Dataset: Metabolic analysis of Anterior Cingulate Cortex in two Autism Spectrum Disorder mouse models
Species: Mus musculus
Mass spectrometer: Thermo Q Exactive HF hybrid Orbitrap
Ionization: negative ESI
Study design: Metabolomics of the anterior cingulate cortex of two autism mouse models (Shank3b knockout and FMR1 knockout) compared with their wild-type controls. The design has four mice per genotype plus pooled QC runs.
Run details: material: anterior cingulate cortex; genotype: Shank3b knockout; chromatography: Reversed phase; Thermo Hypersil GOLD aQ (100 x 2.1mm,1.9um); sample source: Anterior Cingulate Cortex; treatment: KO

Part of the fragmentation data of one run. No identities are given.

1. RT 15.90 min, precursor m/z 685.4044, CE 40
210.9571, 56
363.1497, 321
365.1298, 83
381.1031, 33
381.1602, 1000
423.1188, 50
441.1252, 55
625.3824, 522

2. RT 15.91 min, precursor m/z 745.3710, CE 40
78.9595, 1000
108.1147, 173
110.0906, 232
152.9960, 517
282.2523, 334
423.1206, 311
431.2159, 521
441.1218, 203
501.0919, 647
685.3458, 886

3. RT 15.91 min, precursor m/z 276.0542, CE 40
71.0614, 242
83.1164, 243
130.0176, 961
131.0145, 1000
144.0338, 425
269.8762, 246
276.0552, 574

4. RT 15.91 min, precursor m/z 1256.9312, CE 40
118.9930, 405
184.9850, 879
302.2990, 1000
350.9708, 481
578.0918, 282
582.6893, 250
1035.9015, 249
1068.5690, 319

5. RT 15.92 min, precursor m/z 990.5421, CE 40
73.9564, 241
114.8515, 262
217.2602, 247
275.9490, 287
501.0928, 918
502.0935, 1000
727.2908, 296
746.3169, 407

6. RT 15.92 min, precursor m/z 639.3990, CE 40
224.9719, 47
302.3003, 77
363.1503, 328
379.1460, 38
381.1612, 35
395.1756, 1000
639.3973, 319

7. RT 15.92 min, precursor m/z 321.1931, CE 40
76.9704, 464
94.9812, 112
136.9734, 50
150.9894, 82
216.1480, 38
237.9990, 51
261.8675, 38
302.2958, 50
303.1827, 410
305.1600, 92
321.1929, 1000

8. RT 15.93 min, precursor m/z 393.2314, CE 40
58.0670, 190
111.1346, 190
149.0090, 1000
172.7978, 207
302.2731, 343
302.3130, 442
303.1841, 286
309.2995, 225
361.2069, 450
379.2158, 735
393.2318, 493

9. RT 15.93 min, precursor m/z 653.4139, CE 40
80.9709, 241
129.9158, 191
139.0000, 216
155.1471, 219
172.9524, 238
233.1431, 236
249.0417, 208
302.2739, 437
409.1904, 1000
428.8091, 224
584.4029, 218
653.4094, 578

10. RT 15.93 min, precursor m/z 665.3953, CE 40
66.8841, 341
101.0103, 288
204.9266, 282
302.2991, 1000
548.1545, 312
665.3873, 491

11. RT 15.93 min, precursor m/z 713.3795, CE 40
54.9169, 276
152.8958, 265
221.2548, 230
222.9897, 244
271.1621, 237
302.2956, 1000
465.1171, 301
514.4969, 271
643.5646, 314
713.3788, 559

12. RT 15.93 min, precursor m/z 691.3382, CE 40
87.7425, 460
116.9288, 516
132.4514, 568
144.3600, 403
187.4075, 486
255.9473, 476
691.3326, 1000

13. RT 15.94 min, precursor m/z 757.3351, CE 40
115.9211, 1000
129.9040, 74
130.9449, 402
159.9937, 64
302.2980, 137
494.2668, 61
496.3984, 62

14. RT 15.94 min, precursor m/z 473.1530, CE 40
214.9133, 76
228.9301, 224
270.9218, 89
302.2906, 221
395.2211, 69
420.7653, 69
420.8463, 72
423.1157, 130
441.1263, 87
455.1409, 101
473.1523, 1000

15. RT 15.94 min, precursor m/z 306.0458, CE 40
80.9680, 321
168.8482, 298
174.0242, 959
175.0208, 446
191.1805, 324
265.0260, 366
267.9444, 356
288.0363, 1000
298.9127, 327

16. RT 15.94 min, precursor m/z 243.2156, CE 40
141.9283, 192
142.9253, 287
227.1837, 151
243.2156, 1000

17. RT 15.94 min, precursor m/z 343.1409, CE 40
66.0608, 145
86.0456, 139
99.9259, 312
115.9200, 213
176.8951, 143
177.9037, 333
302.3032, 685
311.7452, 141
343.1410, 1000

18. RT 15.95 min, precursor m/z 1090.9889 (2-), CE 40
225.1442, 174
255.8231, 179
290.0899, 653
302.2638, 358
302.3065, 718
316.3514, 194
1090.9819, 1000

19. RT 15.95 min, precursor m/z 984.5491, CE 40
80.9658, 153
115.9210, 1000
116.9217, 190
130.9447, 545
202.9726, 168
321.7119, 155
341.3695, 156
359.3431, 142
565.5639, 192
791.5157, 157
894.5295, 157

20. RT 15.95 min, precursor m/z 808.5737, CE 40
78.9593, 360
125.0014, 193
152.9964, 51
179.0110, 34
255.2338, 1000
419.2572, 238
647.4681, 31
673.4817, 256
702.5057, 32
732.5521, 51

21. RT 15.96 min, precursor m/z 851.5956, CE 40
66.0991, 101
116.9289, 144
210.8081, 120
363.1487, 222
411.3101, 135
437.1668, 207
591.3364, 289
607.3713, 1000
751.0168, 120
851.5958, 537

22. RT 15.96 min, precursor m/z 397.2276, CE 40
59.0138, 1000
124.9137, 324
381.0036, 316

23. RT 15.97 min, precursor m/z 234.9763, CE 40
59.0140, 1000
148.9390, 45
207.9530, 54
234.9771, 31

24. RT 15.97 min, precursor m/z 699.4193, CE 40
140.9473, 300
184.8809, 321
185.1862, 306
302.3003, 377
363.1486, 405
395.1741, 1000
423.1170, 639
455.1394, 700
639.3934, 653

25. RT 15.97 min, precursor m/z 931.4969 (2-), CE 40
168.5961, 50
233.1067, 53
290.0887, 220
611.7144, 63
712.1589, 65
931.4987, 1000
1403.5823, 66
1572.8829, 208
1573.9147, 67
1782.9608, 72

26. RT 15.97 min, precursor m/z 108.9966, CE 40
60.9752, 81
76.9703, 1000
90.9860, 57
94.9809, 271
108.9966, 301

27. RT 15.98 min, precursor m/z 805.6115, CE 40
78.9594, 1000
95.0122, 188
106.9898, 204
121.8676, 191
255.2336, 360
325.0566, 204
407.1991, 213
547.1803, 233
644.5039, 388
645.6992, 281
680.6117, 262

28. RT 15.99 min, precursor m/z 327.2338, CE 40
302.2912, 1000
327.2342, 351

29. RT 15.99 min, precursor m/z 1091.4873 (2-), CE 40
151.9466, 109
172.5766, 98
200.8280, 93
205.7796, 116
250.7208, 88
283.1874, 102
290.0888, 539
302.2860, 139
760.3604, 100
992.3345, 103
1091.4905, 1000
1892.8376, 144

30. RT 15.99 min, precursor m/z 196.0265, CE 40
59.0140, 352
69.0917, 268
132.0132, 1000
133.0093, 575
176.0196, 934
177.0169, 428
178.0168, 470
